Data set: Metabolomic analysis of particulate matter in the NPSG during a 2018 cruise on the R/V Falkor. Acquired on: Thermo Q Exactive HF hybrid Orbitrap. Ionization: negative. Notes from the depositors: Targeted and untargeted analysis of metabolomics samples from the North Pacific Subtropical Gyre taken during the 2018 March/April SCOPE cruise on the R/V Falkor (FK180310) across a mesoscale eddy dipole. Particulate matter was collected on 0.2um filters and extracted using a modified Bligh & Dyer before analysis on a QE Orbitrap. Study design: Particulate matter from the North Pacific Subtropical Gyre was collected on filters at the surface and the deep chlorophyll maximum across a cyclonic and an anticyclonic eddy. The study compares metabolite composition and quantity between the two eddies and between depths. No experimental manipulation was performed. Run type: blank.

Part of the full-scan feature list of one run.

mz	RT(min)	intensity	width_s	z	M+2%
60.983	9.39	4.1e5	13	-	-
230.803	9.39	2.1e5	17	-	-
184.894	9.39	1.0e5	25	-	-
168.916	9.40	4.6e5	39	-	-
214.859	9.40	3.1e5	32	-	-
216.856	9.40	1.6e5	23	-	-
321.733	9.40	1.3e5	17	-	-
284.768	9.40	1.2e5	20	-	-
60.870	9.42	2.6e5	14	-	-
187.883	9.42	1.6e5	22	-	-
110.933	9.43	1.3e5	41	-	-
93.008	9.45	1.7e5	10	-	-
172.910	9.45	1.4e5	39	-	-
170.913	9.46	4.4e5	40	-	-
198.954	9.46	1.6e5	17	-	-
61.027	9.49	9.3e4	15	-	-
282.771	9.49	9.1e4	21	-	-
217.048	9.51	1.2e5	13	-	-
171.914	9.51	9.9e4	34	-	-
91.029	9.52	2.5e5	5	-	-
175.062	9.52	1.5e5	9	-	-
145.051	9.54	5.0e5	5	-	-
109.040	9.54	4.5e5	5	-	-
65.013	9.54	3.8e5	4	-	-
92.024	9.54	3.6e5	6	-	-
134.035	9.54	2.6e5	5	-	-
107.024	9.54	2.5e5	6	-	-
68.013	9.54	1.8e5	8	-	-
177.077	9.54	1.1e5	11	-	-
81.045	9.54	9.2e4	9	-	-
60.983	9.59	3.7e5	16	-	-
132.056	9.63	3.4e5	8	-	-
91.029	9.63	2.0e5	8	-	-
118.040	9.63	1.6e5	5	-	-
157.051	9.63	1.5e5	9	-	-
90.009	9.63	1.1e5	7	-	-
126.903	9.65	6.0e5	46	-	-
107.035	9.65	3.3e5	6	-	-
109.040	9.65	2.3e5	6	-	-
131.035	9.65	1.8e5	7	-	-
136.051	9.65	1.1e5	7	-	-
122.035	9.65	9.4e4	9	-	-
147.067	9.65	9.0e4	7	-	-
111.926	9.68	7.2e5	29	-	-
136.880	9.69	2.5e5	28	-	-
208.934	9.69	1.1e5	44	-	-
60.870	9.71	1.5e5	11	-	-
111.926	9.86	7.1e5	10	-	-
60.983	9.86	1.5e5	12	-	-
96.921	9.86	1.5e5	41	-	-
94.924	9.88	7.9e5	37	-	-
195.976	9.91	5.3e5	17	-	-
193.979	9.91	4.1e5	17	-	-
89.968	9.91	3.0e5	17	-	-
144.969	9.91	2.1e5	16	-	-
123.948	9.91	1.7e5	9	-	-
838.007	9.91	1.4e5	11	-	-
462.990	9.91	1.1e5	11	-	-
303.980	9.91	1.1e5	16	-	-
694.003	9.91	1.0e5	9	-	-
142.972	9.92	6.0e5	15	-	-
140.975	9.92	5.9e5	16	-	-
197.973	9.92	2.4e5	16	-	-
125.945	9.92	1.4e5	17	-	-
330.482	9.92	1.2e5	11	-	-
329.483	9.92	1.2e5	19	-	-
354.986	9.92	9.4e4	15	-	-
87.971	9.94	4.7e5	16	-	-
328.485	9.94	9.8e4	10	-	-
836.010	9.94	9.7e4	12	1	-
301.983	9.97	1.0e5	16	-	-
148.863	9.99	5.2e5	33	-	-
74.939	10.00	3.1e5	23	-	-
123.901	10.00	1.1e5	17	-	-
65.013	10.02	1.0e5	7	-	-
94.924	10.03	7.6e5	17	-	-
111.926	10.05	7.4e5	9	-	-
88.003	10.05	1.1e5	23	-	-
60.982	10.06	1.5e5	9	-	-
116.917	10.06	1.1e5	33	-	-
184.007	10.06	1.1e5	36	-	-
60.870	10.11	1.2e5	17	-	-
117.018	10.12	2.7e5	28	-	-
119.034	10.12	9.2e4	17	-	-
126.903	10.14	7.7e5	12	-	-
186.882	10.14	6.9e5	9	-	-
105.018	10.14	1.9e5	22	-	-
159.905	10.14	1.8e5	13	-	-
284.768	10.14	1.2e5	6	-	-
240.790	10.14	1.1e5	6	-	-
170.913	10.16	6.0e5	9	1	33
187.883	10.16	1.7e5	8	-	-
242.787	10.16	9.0e4	6	-	-
168.916	10.17	6.5e5	11	-	-
320.732	10.17	5.2e5	5	-	-
318.735	10.17	4.9e5	5	-	-
322.729	10.17	3.8e5	5	1	51
212.862	10.17	3.5e5	7	1	-
321.733	10.17	2.3e5	5	-	-
316.738	10.17	2.1e5	4	-	-
